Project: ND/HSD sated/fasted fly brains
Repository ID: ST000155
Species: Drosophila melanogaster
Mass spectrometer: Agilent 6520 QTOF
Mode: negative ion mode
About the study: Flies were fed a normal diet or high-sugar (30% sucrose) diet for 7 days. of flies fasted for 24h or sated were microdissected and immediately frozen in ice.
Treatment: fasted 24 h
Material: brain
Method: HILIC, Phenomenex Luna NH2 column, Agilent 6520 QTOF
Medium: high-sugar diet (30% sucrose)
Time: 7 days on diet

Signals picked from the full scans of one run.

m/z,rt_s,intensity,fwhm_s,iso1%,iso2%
212.910,1006,8.3e2,26,-,-
294.889,1007,8.9e2,43,-,-
227.202,1007,7.6e2,27,-,-
234.924,1008,1.9e3,9,-,-
168.043,1008,6.9e2,26,-,-
214.914,1010,1.3e3,35,-,-
247.040,1010,1.1e3,8,-,-
294.883,1010,1.0e3,15,-,-
156.986,1011,6.6e2,15,-,-
274.880,1013,9.6e2,63,-,-
212.907,1013,9.3e2,12,-,-
192.955,1013,7.1e2,13,-,-
196.905,1014,9.1e2,16,-,-
352.858,1015,1.2e3,34,-,-
270.932,1015,7.1e2,7,-,-
128.035,1016,1.1e3,13,-,-
212.911,1016,8.2e2,31,-,-
272.874,1016,7.1e2,10,-,-
182.059,1016,6.5e2,22,-,-
150.940,1017,8.7e2,14,-,-
190.898,1017,6.8e2,37,-,-
122.973,1018,6.4e2,10,-,-
230.858,1019,9.3e2,9,-,-
204.912,1019,8.2e2,9,-,-
176.980,1020,6.8e2,49,-,-
325.017,1021,7.1e2,34,-,-
94.981,1022,9.0e2,10,-,-
194.937,1023,1.4e3,59,-,-
146.045,1023,6.8e2,26,-,-
312.059,1025,1.2e3,11,-,-
312.897,1028,6.4e2,7,-,-
176.046,1029,9.8e2,35,-,-
156.943,1030,1.9e3,34,-,-
248.870,1030,9.1e2,39,-,-
247.042,1031,9.0e2,16,-,-
204.911,1031,7.6e2,26,-,-
474.837,1031,6.5e2,18,-,-
270.882,1034,1.5e3,46,-,-
270.929,1034,7.1e2,6,-,-
78.960,1036,7.5e2,14,-,-
283.262,1036,6.9e2,12,-,-
217.990,1037,7.4e2,20,-,-
196.908,1039,9.2e2,17,-,-
150.936,1039,8.4e2,11,-,-
290.904,1039,6.5e2,9,-,-
212.913,1043,8.3e2,33,-,-
247.042,1043,8.3e2,11,-,-
194.902,1044,7.0e2,9,-,-
294.888,1046,1.4e3,28,-,-
430.834,1047,7.6e2,33,-,-
440.868,1048,7.7e2,16,-,-
283.266,1048,7.5e2,25,-,-
268.900,1048,6.8e2,31,-,-
192.950,1050,7.0e2,16,-,-
134.971,1051,7.2e2,38,-,-
257.927,1052,8.1e2,10,-,-
196.904,1054,1.2e3,27,-,-
165.020,1054,6.4e2,6,-,-
214.913,1055,1.6e3,28,-,-
290.907,1055,6.8e2,22,-,-
116.960,1057,1.8e3,6,-,-
294.890,1057,1.5e3,11,-,-
346.877,1057,7.3e2,41,-,-
350.046,1057,7.1e2,9,-,-
247.041,1057,6.3e2,5,-,-
325.019,1058,6.5e2,13,-,-
150.934,1059,9.4e2,8,-,-
204.913,1060,6.6e2,16,-,-
176.931,1060,6.4e2,8,-,-
171.138,1061,8.5e2,22,-,-
414.872,1061,7.5e2,28,-,-
270.887,1062,1.4e3,9,-,-
257.928,1062,6.7e2,9,-,-
208.071,1062,6.5e2,10,-,-
116.962,1063,1.9e3,80,-,-
255.234,1064,1.2e3,24,-,-
289.909,1064,9.6e2,16,-,-
171.005,1064,8.6e2,8,-,-
121.030,1066,1.1e3,36,-,-
430.835,1066,9.5e2,20,-,-
444.863,1067,7.6e2,24,-,-
152.932,1067,7.4e2,78,-,-
352.857,1068,1.9e3,44,-,-
983.998,1069,9.7e2,116,-,-
272.883,1069,6.9e2,47,-,-
395.865,1070,8.8e2,11,-,-
247.042,1070,8.5e2,8,-,-
270.882,1071,1.5e3,11,-,-
248.868,1071,9.6e2,16,-,-
220.885,1072,9.2e2,18,-,-
290.903,1072,7.8e2,18,-,-
253.021,1072,6.6e2,18,-,-
352.860,1073,1.8e3,5,-,-
176.928,1073,7.6e2,11,-,-
239.018,1074,1.4e3,9,-,-
255.231,1076,1.3e3,9,-,-
194.903,1076,8.0e2,10,-,-
156.946,1077,2.0e3,97,-,-
354.853,1077,8.6e2,10,-,-
196.905,1078,1.7e3,32,-,-
289.910,1078,1.1e3,37,-,-
311.901,1079,1.7e3,50,-,-
312.900,1079,1.5e3,42,-,-
198.956,1079,6.8e2,12,-,-
283.267,1079,6.4e2,14,-,-
247.041,1083,6.4e2,7,-,-
354.857,1084,6.3e2,15,-,-
312.902,1085,1.6e3,17,-,-
372.866,1085,9.4e2,36,-,-
338.894,1086,1.2e3,9,-,-
1034.990,1088,7.5e2,51,-,-
176.981,1088,6.5e2,16,-,-
294.890,1089,1.8e3,54,-,-
442.867,1089,1.5e3,61,-,-
365.889,1089,1.0e3,60,-,-
490.799,1089,9.2e2,18,-,-
578.818,1089,6.7e2,8,-,-
194.938,1090,1.8e3,64,-,-
150.938,1090,1.3e3,88,-,-
268.901,1090,1.1e3,33,-,-
186.975,1090,6.4e2,12,-,-
259.923,1091,8.9e2,43,-,-
415.876,1091,7.0e2,5,-,-
430.835,1092,1.3e3,64,-,-
691.975,1092,1.3e3,60,-,-
371.868,1092,1.0e3,55,-,-
290.908,1092,9.6e2,16,-,-
353.856,1093,7.7e2,48,-,-
198.954,1093,7.2e2,19,-,-
257.924,1095,1.2e3,74,-,-
176.931,1095,7.5e2,21,-,-
255.233,1096,1.5e3,34,-,-
98.952,1096,8.4e2,23,-,-
186.973,1096,6.9e2,12,-,-
209.933,1097,7.3e2,54,-,-
171.137,1098,8.7e2,28,-,-
137.936,1098,7.2e2,99,-,-
214.914,1099,2.0e3,66,-,-
311.902,1101,1.3e3,17,-,-
143.108,1101,1.2e3,35,-,-
354.852,1101,7.6e2,9,-,-
212.919,1101,7.0e2,21,-,-
196.903,1103,1.6e3,8,-,-
312.902,1104,1.5e3,10,-,-
272.088,1105,1.6e3,9,-,-
304.061,1105,1.1e3,17,-,-
259.920,1105,1.0e3,58,-,-
328.058,1105,8.7e2,17,-,-
536.805,1105,7.0e2,23,-,-
272.090,1106,1.5e3,23,-,-
120.039,1107,8.0e2,9,-,-
441.875,1109,8.6e2,23,-,-
176.929,1109,7.2e2,18,-,-
318.888,1110,6.4e2,30,-,-
186.972,1111,6.8e2,19,-,-
311.905,1112,1.0e3,19,-,-
490.802,1112,8.3e2,21,-,-
98.952,1112,7.6e2,28,-,-
439.874,1113,7.3e2,41,-,-
1062.018,1114,6.6e2,48,-,-
338.067,1116,1.2e3,24,-,-
338.896,1120,1.9e3,48,-,-
612.784,1120,8.6e2,9,-,-
413.824,1120,7.0e2,9,-,-
198.955,1120,6.7e2,30,-,-
321.083,1121,1.3e3,5,-,-
578.816,1121,1.3e3,27,-,-
552.819,1121,1.2e3,25,-,-
208.068,1121,7.4e2,37,-,-
473.846,1122,1.8e3,19,-,-
312.905,1122,1.2e3,27,-,-
594.775,1122,9.7e2,18,-,-
458.830,1122,9.4e2,17,-,-
533.811,1122,7.5e2,20,-,-
353.855,1122,7.0e2,14,-,-
638.782,1122,6.8e2,25,58,-
354.857,1122,6.6e2,21,-,-
807.990,1122,6.4e2,19,-,-
412.824,1123,2.1e3,43,-,-
518.849,1123,1.6e3,25,45,-
164.010,1123,1.6e3,9,-,-
203.068,1123,1.3e3,4,-,-
440.872,1123,1.3e3,56,-,-
500.839,1123,8.9e2,20,-,-
656.789,1123,8.7e2,10,-,-
577.819,1123,6.8e2,18,-,-
376.137,1124,1.8e3,6,-,-
366.986,1124,1.3e3,8,-,-
313.055,1124,9.4e2,9,-,-
579.818,1124,8.8e2,11,-,-
461.192,1124,8.0e2,5,-,-
517.851,1124,7.4e2,20,-,-
115.078,1124,6.9e2,14,-,-
254.904,1124,6.9e2,12,-,-
319.096,1125,1.2e3,6,-,-
128.035,1126,1.3e3,11,-,-
503.957,1126,1.2e3,9,-,-
144.067,1126,9.5e2,8,-,-
194.936,1127,1.4e3,14,-,-
305.079,1127,1.0e3,6,-,-
